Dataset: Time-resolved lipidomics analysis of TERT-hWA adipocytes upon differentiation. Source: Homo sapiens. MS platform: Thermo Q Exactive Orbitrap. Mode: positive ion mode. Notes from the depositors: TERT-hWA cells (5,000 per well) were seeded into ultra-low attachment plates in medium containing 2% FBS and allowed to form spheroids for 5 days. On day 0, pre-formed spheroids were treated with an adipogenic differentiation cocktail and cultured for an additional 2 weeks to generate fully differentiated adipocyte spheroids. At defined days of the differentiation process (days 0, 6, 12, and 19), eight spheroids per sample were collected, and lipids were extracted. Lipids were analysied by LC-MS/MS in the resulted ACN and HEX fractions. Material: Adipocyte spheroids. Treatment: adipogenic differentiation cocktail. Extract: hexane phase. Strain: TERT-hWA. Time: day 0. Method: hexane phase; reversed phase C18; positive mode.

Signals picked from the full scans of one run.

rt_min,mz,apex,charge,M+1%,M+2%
5.65,819.517,6.4e4,-,-,-
5.65,524.395,6.0e4,-,-,-
5.65,481.255,4.8e4,-,-,-
5.65,449.338,4.1e4,-,-,-
5.65,507.369,3.9e4,-,-,-
5.65,298.311,3.7e4,-,-,-
5.65,348.239,3.6e4,-,-,-
5.65,385.873,3.5e4,-,-,-
5.69,436.374,1.5e5,-,-,-
5.69,871.562,7.6e4,1,68,-
5.69,436.383,4.7e4,-,-,-
5.69,281.165,3.9e4,-,-,-
5.69,378.322,3.5e4,-,-,-
5.69,336.202,3.4e4,-,-,-
5.69,334.186,3.0e4,-,-,-
5.69,283.152,2.9e4,-,-,-
5.74,426.842,1.2e5,-,-,-
5.74,436.400,1.1e5,-,-,-
5.74,362.327,5.1e4,-,-,-
5.74,651.867,3.8e4,-,-,-
5.74,360.238,3.5e4,-,-,-
5.74,258.170,3.2e4,-,-,-
5.74,429.844,2.9e4,-,-,-
5.78,358.854,1.5e5,1,24,-
5.78,552.789,6.0e4,-,-,-
5.78,300.278,3.7e4,-,-,-
5.78,464.394,3.7e4,-,-,-
5.83,301.237,1.6e5,-,-,-
5.83,851.593,1.5e5,-,-,-
5.83,434.324,1.3e5,-,-,-
5.83,420.369,1.2e5,-,-,-
5.83,441.336,1.2e5,-,-,-
5.83,359.254,5.3e4,-,-,-
5.83,420.260,4.5e4,-,-,-
5.83,330.301,4.1e4,-,-,-
5.83,381.341,3.5e4,-,-,-
5.87,550.390,1.7e5,-,-,-
5.87,436.871,1.5e5,-,-,-
5.87,520.364,5.0e4,-,-,-
5.87,331.321,4.7e4,-,-,-
5.87,316.249,4.0e4,-,-,-
5.87,576.845,3.8e4,-,-,-
5.87,295.227,3.6e4,-,-,-
5.87,252.181,3.2e4,-,-,-
5.92,401.342,2.0e5,-,-,-
5.92,427.282,6.3e4,-,-,-
5.92,568.325,6.3e4,-,-,-
5.92,470.812,6.2e4,-,-,-
5.92,280.212,3.6e4,-,-,-
5.96,436.318,4.7e4,-,-,-
5.96,392.267,3.5e4,-,-,-
5.96,337.235,3.4e4,-,-,-
5.96,406.303,2.9e4,-,-,-
6.01,484.379,1.3e5,-,-,-
6.01,566.176,5.9e4,-,-,-
6.01,521.119,4.6e4,-,-,-
6.01,348.238,3.8e4,-,-,-
6.05,546.408,1.0e5,1,37,-
6.05,522.312,8.3e4,-,-,-
6.05,371.101,5.5e4,-,-,-
6.05,1103.622,4.4e4,-,-,-
6.05,506.210,3.7e4,-,-,-
6.05,592.403,3.6e4,-,-,-
6.05,436.368,3.5e4,-,-,-
6.05,740.766,3.5e4,-,-,-
6.05,325.162,3.0e4,-,-,-
6.10,560.423,2.1e5,1,39,-
6.10,567.322,1.6e5,-,-,-
6.10,519.361,1.4e5,-,-,-
6.10,532.392,1.0e5,-,-,-
6.10,518.376,8.0e4,-,-,-
6.10,478.410,7.4e4,-,-,-
6.10,538.800,5.5e4,-,-,-
6.10,557.446,3.2e4,-,-,-
6.10,492.885,3.0e4,-,-,-
6.14,497.259,2.0e5,1,30,-
6.14,494.830,9.5e4,-,-,-
6.14,490.345,9.4e4,1,44,-
6.14,955.571,8.4e4,-,-,-
6.19,731.246,1.1e5,-,-,-
6.19,536.452,3.3e4,-,-,-
6.19,294.866,2.8e4,-,-,-
6.23,730.246,1.5e5,-,-,-
6.23,364.357,7.7e4,-,-,-
6.23,620.776,3.9e4,-,-,-
6.23,421.889,3.3e4,-,-,-
6.28,392.260,1.8e5,-,-,-
6.28,967.592,1.2e5,1,73,-
6.28,990.668,6.3e4,-,-,-
6.28,482.325,4.4e4,-,-,-
6.28,504.321,3.3e4,-,-,-
6.28,702.537,2.7e4,-,-,-
6.32,962.636,1.7e5,1,68,-
6.32,268.176,3.6e4,-,-,-
6.32,283.226,2.9e4,-,-,-
6.37,476.352,1.8e5,-,-,-
6.37,521.270,8.5e4,-,-,-
6.37,831.576,7.2e4,1,62,-
6.37,376.342,4.3e4,-,-,-
6.37,486.798,4.1e4,-,-,-
6.37,300.254,3.7e4,-,-,-
6.41,368.425,2.0e5,1,27,-
6.41,306.191,3.7e4,-,-,-
6.41,271.190,2.8e4,-,-,-
6.45,578.422,5.9e4,-,-,-
6.45,294.264,3.5e4,-,-,-
6.50,324.326,1.9e5,-,-,-
6.50,596.511,3.9e4,-,-,-
6.54,345.337,5.0e4,-,-,-
6.54,258.170,3.8e4,-,-,-
6.54,278.269,2.9e4,-,-,-
6.59,466.381,9.2e4,-,-,-
6.59,368.872,3.7e4,-,-,-
6.59,317.886,3.1e4,-,-,-
6.59,340.212,2.9e4,-,-,-
6.59,313.236,2.9e4,-,-,-
6.59,339.142,2.9e4,-,-,-
6.63,541.285,1.9e5,-,-,-
6.63,576.419,1.8e5,-,-,-
6.63,534.372,1.2e5,-,-,-
6.63,399.348,5.5e4,-,-,-
6.63,476.374,3.8e4,-,-,-
6.63,331.223,3.8e4,-,-,-
6.63,360.238,3.8e4,-,-,-
6.63,453.299,3.6e4,-,-,-
6.63,654.334,2.5e4,-,-,-
6.68,552.484,5.5e4,-,-,-
6.68,309.284,3.7e4,-,-,-
6.68,375.067,3.7e4,-,-,-
6.68,292.212,3.3e4,-,-,-
6.68,336.238,3.3e4,-,-,-
6.68,288.955,3.1e4,-,-,-
6.68,320.244,2.9e4,-,-,-
6.68,964.786,2.9e4,-,-,-
6.72,611.372,1.5e5,-,-,-
6.72,442.390,1.2e5,-,-,-
6.72,397.332,9.9e4,-,-,-
6.72,300.181,4.1e4,-,-,-
6.72,323.147,3.1e4,-,-,-
6.72,408.919,2.9e4,-,-,-
6.76,404.332,1.5e5,-,-,-
6.76,350.218,4.6e4,-,-,-
6.76,444.287,4.0e4,-,-,-
6.76,406.244,3.6e4,-,-,-
6.76,557.445,2.8e4,-,-,-
6.81,495.834,3.7e4,-,-,-
6.85,508.458,7.2e4,-,-,-
6.85,252.997,3.3e4,-,-,-
6.90,493.351,1.4e5,1,33,-
6.90,383.400,9.5e4,-,-,-
6.90,376.298,9.5e4,-,-,-
6.90,509.325,6.5e4,-,-,-
6.90,251.164,5.7e4,-,-,-
6.90,517.430,3.6e4,-,-,-
6.90,251.127,3.6e4,-,-,-
6.90,845.591,3.1e4,-,-,-
6.90,541.451,3.0e4,-,-,-
6.90,326.269,2.7e4,-,-,-
6.94,517.332,1.7e5,-,-,-
6.94,253.180,1.4e5,-,-,-
6.94,295.227,5.2e4,-,-,-
6.94,391.108,3.6e4,-,-,-
6.94,349.061,3.4e4,-,-,-
6.99,595.377,1.2e5,-,-,-
6.99,571.379,5.3e4,-,-,-
6.99,325.163,3.2e4,-,-,-
6.99,567.892,2.9e4,-,-,-
7.03,488.395,1.7e5,1,30,-
7.03,516.427,1.2e5,-,-,-
7.03,464.432,9.3e4,-,-,-
7.03,350.987,3.4e4,-,-,-
7.03,563.371,3.3e4,-,-,-
7.03,392.265,2.9e4,-,-,-
7.07,869.373,2.0e5,1,65,-
7.07,326.342,1.2e5,-,-,-
7.07,907.330,1.1e5,-,-,-
7.07,348.239,3.6e4,-,-,-
7.07,458.421,3.2e4,-,-,-
7.07,483.289,3.1e4,-,-,-
7.12,580.229,1.6e5,1,49,33
7.12,479.353,1.4e5,-,-,-
7.12,376.060,1.0e5,-,-,-
7.12,480.354,8.8e4,-,-,-
7.12,640.195,8.8e4,-,-,-
7.12,371.101,5.3e4,-,-,-
7.16,804.265,1.2e5,-,-,-
7.16,445.332,1.1e5,1,33,-
7.16,490.390,1.1e5,1,38,-
7.16,467.314,1.1e5,-,-,-
7.16,562.818,8.1e4,-,-,-
7.16,390.249,4.3e4,-,-,-
7.16,280.212,4.0e4,-,-,-
7.16,462.147,3.2e4,-,-,-
7.16,359.859,3.2e4,-,-,-
7.16,295.152,3.1e4,-,-,-
7.21,541.296,1.2e5,-,-,-
7.21,340.358,5.6e4,-,-,-
7.21,388.255,3.6e4,-,-,-
7.21,344.207,3.1e4,-,-,-
7.21,964.786,2.6e4,-,-,-
